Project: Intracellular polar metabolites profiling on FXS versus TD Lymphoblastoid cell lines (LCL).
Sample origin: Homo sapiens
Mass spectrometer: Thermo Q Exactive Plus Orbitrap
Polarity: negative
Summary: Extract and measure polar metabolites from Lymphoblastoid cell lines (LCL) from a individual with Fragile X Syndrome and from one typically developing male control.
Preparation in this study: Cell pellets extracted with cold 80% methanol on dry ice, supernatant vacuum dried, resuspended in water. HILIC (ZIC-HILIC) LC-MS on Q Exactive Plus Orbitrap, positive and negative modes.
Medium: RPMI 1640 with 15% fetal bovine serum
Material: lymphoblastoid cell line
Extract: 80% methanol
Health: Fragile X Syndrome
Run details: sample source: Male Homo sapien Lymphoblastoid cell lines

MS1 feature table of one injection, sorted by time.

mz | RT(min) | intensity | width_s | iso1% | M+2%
144.065 | 15.66 | 4.2e4 | 34 | - | -
246.099 | 15.66 | 4.1e4 | 4 | - | -
89.013 | 15.66 | 4.0e4 | 10 | - | -
164.057 | 15.66 | 3.9e4 | 9 | - | -
207.088 | 15.66 | 3.9e4 | 7 | - | -
157.115 | 15.71 | 4.6e4 | 18 | - | -
157.129 | 15.71 | 4.1e4 | 12 | - | -
185.046 | 15.71 | 3.9e4 | 7 | - | -
138.066 | 15.73 | 1.1e5 | 12 | - | -
104.024 | 15.73 | 4.1e4 | 9 | - | -
97.003 | 15.73 | 3.8e4 | 9 | - | -
71.012 | 15.76 | 1.6e5 | 28 | - | -
91.029 | 15.78 | 3.4e5 | 4 | - | -
157.129 | 15.83 | 4.3e4 | 13 | - | -
172.969 | 15.83 | 3.8e4 | 20 | - | -
87.044 | 15.85 | 2.4e5 | 72 | - | -
117.019 | 15.90 | 1.1e5 | 12 | - | -
165.077 | 15.90 | 7.2e4 | 28 | - | -
174.077 | 15.90 | 7.1e4 | 31 | - | -
217.073 | 15.90 | 6.6e4 | 28 | - | -
237.089 | 15.90 | 5.9e4 | 3 | - | -
211.073 | 15.90 | 5.8e4 | 20 | - | -
191.093 | 15.90 | 5.8e4 | 20 | - | -
148.061 | 15.90 | 5.5e4 | 9 | - | -
107.036 | 15.90 | 5.5e4 | 9 | - | -
158.071 | 15.90 | 5.2e4 | 6 | - | -
149.054 | 15.90 | 4.9e4 | 7 | - | -
182.056 | 15.90 | 4.6e4 | 31 | - | -
259.095 | 15.90 | 4.0e4 | 4 | - | -
215.093 | 15.90 | 3.8e4 | 7 | - | -
139.014 | 15.90 | 3.7e4 | 19 | - | -
168.102 | 15.93 | 3.9e4 | 34 | - | -
148.961 | 15.93 | 3.9e4 | 26 | - | -
115.919 | 16.00 | 4.4e4 | 29 | - | -
157.117 | 16.00 | 4.2e4 | 16 | - | -
126.018 | 16.02 | 4.9e4 | 39 | - | -
91.029 | 16.07 | 2.8e5 | 4 | - | -
157.128 | 16.10 | 4.4e4 | 18 | - | -
203.093 | 16.12 | 6.6e4 | 28 | - | -
196.062 | 16.12 | 6.1e4 | 19 | - | -
156.056 | 16.12 | 5.8e4 | 28 | - | -
212.093 | 16.12 | 5.6e4 | 28 | - | -
107.036 | 16.12 | 4.9e4 | 9 | - | -
142.040 | 16.12 | 4.9e4 | 13 | - | -
190.061 | 16.12 | 4.7e4 | 19 | - | -
219.088 | 16.12 | 4.3e4 | 16 | - | -
120.044 | 16.12 | 4.0e4 | 50 | - | -
169.051 | 16.12 | 3.9e4 | 15 | - | -
135.066 | 16.15 | 5.9e4 | 13 | - | -
158.035 | 16.15 | 5.7e4 | 26 | - | -
155.045 | 16.15 | 4.2e4 | 22 | - | -
97.003 | 16.15 | 4.0e4 | 7 | - | -
199.073 | 16.15 | 3.9e4 | 6 | - | -
94.003 | 16.17 | 1.6e5 | 9 | - | -
137.046 | 16.17 | 7.8e4 | 13 | - | -
84.019 | 16.17 | 7.0e4 | 7 | - | -
115.014 | 16.17 | 5.8e4 | 9 | - | -
157.116 | 16.17 | 5.4e4 | 20 | - | -
119.035 | 16.17 | 4.3e4 | 7 | - | -
94.040 | 16.17 | 3.8e4 | 19 | - | -
180.077 | 16.17 | 3.7e4 | 16 | - | -
159.127 | 16.17 | 3.7e4 | 39 | - | -
157.129 | 16.24 | 4.8e4 | 16 | - | -
122.028 | 16.24 | 3.7e4 | 22 | - | -
91.029 | 16.39 | 3.2e5 | 6 | - | -
